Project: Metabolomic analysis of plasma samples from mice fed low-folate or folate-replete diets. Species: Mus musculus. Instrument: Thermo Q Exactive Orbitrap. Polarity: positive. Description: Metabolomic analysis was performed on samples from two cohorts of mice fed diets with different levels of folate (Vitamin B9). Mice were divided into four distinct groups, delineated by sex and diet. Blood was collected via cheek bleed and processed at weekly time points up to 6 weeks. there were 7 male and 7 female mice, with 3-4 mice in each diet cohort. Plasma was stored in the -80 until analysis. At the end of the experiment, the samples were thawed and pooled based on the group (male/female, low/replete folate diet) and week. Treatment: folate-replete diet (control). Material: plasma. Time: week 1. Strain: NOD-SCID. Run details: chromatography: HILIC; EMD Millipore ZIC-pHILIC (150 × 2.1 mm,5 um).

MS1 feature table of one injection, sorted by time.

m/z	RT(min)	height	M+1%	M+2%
1070.216	27.59	9.7e4	-	-
1079.824	27.59	8.9e4	-	-
1091.411	27.60	1.8e5	-	-
1075.263	27.60	8.5e4	-	-
1040.460	27.60	8.1e4	-	-
1071.068	27.60	1.3e5	-	-
1076.718	27.60	9.9e4	-	-
1074.884	27.60	9.4e4	-	-
1071.851	27.60	9.1e4	-	-
1005.105	27.60	8.2e4	-	-
1094.655	27.61	1.0e5	-	-
1015.988	27.61	8.7e4	-	-
1092.027	27.61	1.3e5	-	-
1041.948	27.61	1.0e5	-	-
1043.146	27.61	9.6e4	-	-
1041.013	27.61	8.6e4	-	-
1002.280	27.61	7.7e4	-	-
1085.203	27.62	9.7e4	-	-
1074.901	27.62	1.7e5	-	-
1061.918	27.62	1.1e5	-	-
1096.540	27.62	8.2e4	-	-
1091.660	27.63	2.3e5	68	-
1091.534	27.63	2.2e5	-	-
1091.907	27.63	1.7e5	83	-
1092.278	27.63	1.5e5	-	-
1089.910	27.63	1.4e5	-	-
1095.029	27.63	9.5e4	-	-
1024.329	27.64	8.7e4	-	-
1091.284	27.64	1.1e5	-	-
1080.268	27.64	9.6e4	-	-
1089.163	27.65	1.2e5	-	-
1074.964	27.65	9.8e4	-	-
1092.656	27.65	8.8e4	-	-
1041.824	27.65	8.7e4	-	-
1050.423	27.65	9.0e4	-	-
1034.387	27.65	1.2e5	-	-
1090.152	27.65	8.9e4	-	-
1015.653	27.65	8.5e4	-	-
1015.484	27.66	9.6e4	127	-
1053.560	27.67	9.3e4	-	-
1086.738	27.67	9.1e4	-	-
1083.896	27.67	8.3e4	-	-
1063.484	27.67	7.8e4	-	-
1062.204	27.68	1.2e5	-	-
1042.087	27.68	1.2e5	-	-
1046.550	27.68	1.1e5	-	-
1068.333	27.68	9.1e4	-	-
1046.278	27.68	7.9e4	-	-
1057.072	27.68	1.0e5	-	-
1047.121	27.68	9.3e4	-	-
1056.238	27.68	8.1e4	-	-
1087.964	27.69	9.7e4	-	-
1092.279	27.69	8.0e4	-	-
1077.477	27.72	7.7e4	-	-
1042.012	27.73	8.7e4	-	-
1091.353	27.74	8.0e4	-	-
1083.078	27.74	9.1e4	-	-
1092.915	27.76	1.1e5	-	-
1075.246	27.77	7.8e4	-	-
